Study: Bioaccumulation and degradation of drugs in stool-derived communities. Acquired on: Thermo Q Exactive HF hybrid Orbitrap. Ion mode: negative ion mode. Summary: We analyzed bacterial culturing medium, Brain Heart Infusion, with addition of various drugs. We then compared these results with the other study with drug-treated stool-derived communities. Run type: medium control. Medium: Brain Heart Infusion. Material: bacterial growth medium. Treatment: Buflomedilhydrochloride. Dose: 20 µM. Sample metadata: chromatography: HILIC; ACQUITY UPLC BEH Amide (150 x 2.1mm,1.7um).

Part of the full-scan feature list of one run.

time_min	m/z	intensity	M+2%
1.74	281.026	1.5e5	-
1.74	138.019	1.5e5	-
1.74	541.173	1.4e6	-
1.74	281.088	1.2e6	-
1.74	78.025	9.4e5	-
1.74	155.082	7.4e5	-
1.74	201.088	5.9e5	-
1.74	329.135	5.7e5	-
1.74	169.098	5.6e5	-
1.74	408.117	4.1e5	-
1.74	540.176	3.3e5	-
1.74	267.060	3.0e5	-
1.74	475.159	2.4e5	-
1.74	421.135	2.3e5	-
1.74	413.168	2.3e5	-
1.74	201.034	2.2e5	-
1.74	292.083	2.1e5	-
1.74	133.013	1.9e5	-
1.74	127.050	1.9e5	-
1.74	78.274	1.6e5	-
1.74	286.141	1.3e5	-
1.74	349.013	1.3e5	-
1.75	78.023	8.9e5	-
1.75	399.152	5.4e5	-
1.75	458.146	5.3e5	-
1.75	139.051	3.6e5	-
1.75	300.157	2.7e5	-
1.75	200.069	2.3e5	-
1.75	317.978	2.1e5	-
1.75	100.003	1.9e5	-
1.75	310.551	1.8e5	-
1.75	187.018	1.6e5	-
1.75	391.130	1.6e5	-
1.75	453.072	1.6e5	-
1.75	235.082	1.6e5	-
1.75	244.130	1.5e5	-
1.75	107.035	1.5e5	-
1.75	116.542	1.5e5	-
1.75	445.031	1.4e5	-
1.75	214.072	1.3e5	-
1.75	116.544	1.3e5	-
1.76	191.049	8.3e5	-
1.76	148.043	7.8e5	-
1.76	512.157	6.1e5	-
1.76	364.067	5.4e5	-
1.76	136.991	5.1e5	-
1.76	167.082	4.0e5	-
1.76	411.153	3.4e5	-
1.76	362.092	3.2e5	-
1.76	263.104	2.3e5	-
1.76	305.042	2.3e5	-
1.76	328.151	1.4e5	-
1.77	321.109	9.0e5	-
1.77	298.997	5.4e5	-
1.77	411.225	5.1e5	-
1.77	474.094	3.9e5	-
1.77	526.227	2.9e5	-
1.77	146.045	2.2e5	-
1.77	247.039	2.0e5	-
1.77	174.023	1.9e5	-
1.77	279.060	1.5e5	-
1.77	310.997	1.5e5	-
1.77	190.072	1.4e5	-
1.77	368.183	1.3e5	-
1.77	291.099	8.5e5	-
1.77	202.018	2.0e5	-
1.77	373.123	1.9e5	-
1.78	358.145	3.7e5	-
1.78	141.019	3.2e5	-
1.78	329.192	1.6e5	-
1.79	94.994	6.0e5	-
1.79	290.115	5.3e5	-
1.79	113.007	2.7e5	-
1.79	336.120	2.1e5	-
1.79	349.076	1.6e5	-
1.80	378.124	1.4e5	-
1.80	318.044	1.3e5	-
1.80	328.188	8.0e5	-
1.80	348.178	5.9e5	-
1.80	356.122	4.2e5	-
1.80	162.042	4.2e5	-
1.80	360.178	3.2e5	-
1.80	362.194	1.8e5	-
1.81	102.948	2.3e5	-
1.81	114.019	1.7e5	-
1.81	338.110	1.6e5	-
1.81	404.183	1.5e5	-
1.82	165.078	5.9e5	-
1.82	250.057	3.4e5	-
1.82	204.051	2.4e5	-
1.82	146.938	1.2e6	-
1.82	75.008	9.0e5	-
1.82	309.101	2.4e5	-
1.82	184.074	2.4e5	-
1.82	350.143	1.9e5	-
1.82	262.091	1.7e5	-
1.82	282.156	1.5e5	-
1.82	211.083	1.4e5	-
1.83	143.045	1.1e6	-
1.83	342.106	6.9e5	-
1.83	245.078	5.3e5	-
1.83	294.028	2.2e5	-
1.83	169.061	1.9e5	-
1.83	330.078	1.4e5	-
1.84	186.113	8.0e5	-
1.84	319.078	2.3e5	-
1.84	224.114	2.0e5	-
1.84	212.104	1.5e5	-
1.84	425.241	9.8e5	-
1.84	241.083	5.2e5	-
1.85	184.061	6.9e5	-
1.85	298.055	1.8e5	-
1.85	405.115	1.3e5	-
1.86	99.044	4.4e5	-
1.86	154.062	1.5e5	-
1.86	191.997	1.4e5	-
1.87	215.049	3.4e5	-
1.87	261.088	2.1e5	-
1.87	323.098	1.6e5	-
1.87	174.933	1.5e5	-
1.87	187.042	1.4e5	-
1.87	600.250	1.3e6	-
1.87	745.358	6.7e5	11
1.87	275.039	3.9e5	-
1.87	313.114	3.0e5	-
1.87	245.114	2.6e5	-
1.87	209.104	2.4e5	-
1.87	113.007	2.0e5	-
1.87	485.262	1.7e5	-
1.87	197.056	1.3e5	-
1.88	101.024	8.8e5	-
1.88	200.056	3.0e5	-
1.89	132.867	1.4e5	-
1.89	249.055	1.3e5	-
1.89	164.057	7.9e5	-
1.89	455.168	1.7e5	-
1.89	216.088	1.5e5	-
1.90	356.256	1.1e6	-
1.90	191.002	1.1e6	-
1.90	124.062	9.1e5	-
1.90	231.044	8.0e5	-
1.90	389.097	6.5e5	-
1.90	426.150	6.3e5	-
1.90	551.215	4.8e5	-
1.90	601.254	4.7e5	-
1.90	348.133	4.2e5	-
1.90	375.152	4.1e5	-
1.90	519.210	2.4e5	-
1.90	326.091	2.4e5	-
1.90	338.100	2.3e5	-
1.90	140.985	2.1e5	-
1.90	366.131	1.6e5	-
1.90	311.080	1.3e5	-
1.91	336.120	1.2e6	-
1.91	389.157	7.0e5	-
1.91	588.269	5.7e5	-
1.91	229.119	4.7e5	-
1.91	518.226	4.2e5	-
1.91	209.049	4.1e5	-
1.91	514.198	1.7e5	-
1.91	584.367	1.6e5	-
1.91	419.113	1.4e5	-
1.91	173.002	1.3e5	-
1.92	540.268	1.4e6	-
1.92	427.137	8.7e5	-
1.92	227.037	4.6e5	-
1.92	271.145	4.5e5	-
1.92	132.056	3.2e5	-
1.92	112.962	2.3e5	-
1.92	265.065	1.9e5	-
1.92	214.021	1.8e5	-
1.92	313.079	1.8e5	-
1.92	350.130	1.7e5	-
1.92	402.188	1.5e5	-
1.92	103.003	1.5e5	-
1.92	152.023	6.1e5	-
1.92	441.199	3.3e5	-
1.92	505.268	2.2e5	-
1.92	285.084	2.1e5	-
1.92	464.190	1.9e5	-
1.92	135.970	1.7e5	-
1.92	370.198	1.7e5	-
1.93	353.068	3.9e5	-
1.93	303.060	3.0e5	-
1.93	296.957	2.9e5	-
1.93	385.148	2.7e5	-
1.93	108.019	2.7e5	-
1.93	566.284	2.1e5	-
1.93	552.199	2.0e5	-
1.93	479.062	1.9e5	-
1.93	351.093	1.7e5	-
1.93	303.120	1.5e5	-
1.94	263.081	1.3e6	30
1.94	429.145	6.0e5	-
1.94	157.036	5.4e5	-
1.94	466.148	4.2e5	-
1.94	325.081	3.8e5	-
1.94	327.029	3.7e5	-
1.94	477.197	2.7e5	-
1.94	404.183	2.3e5	-
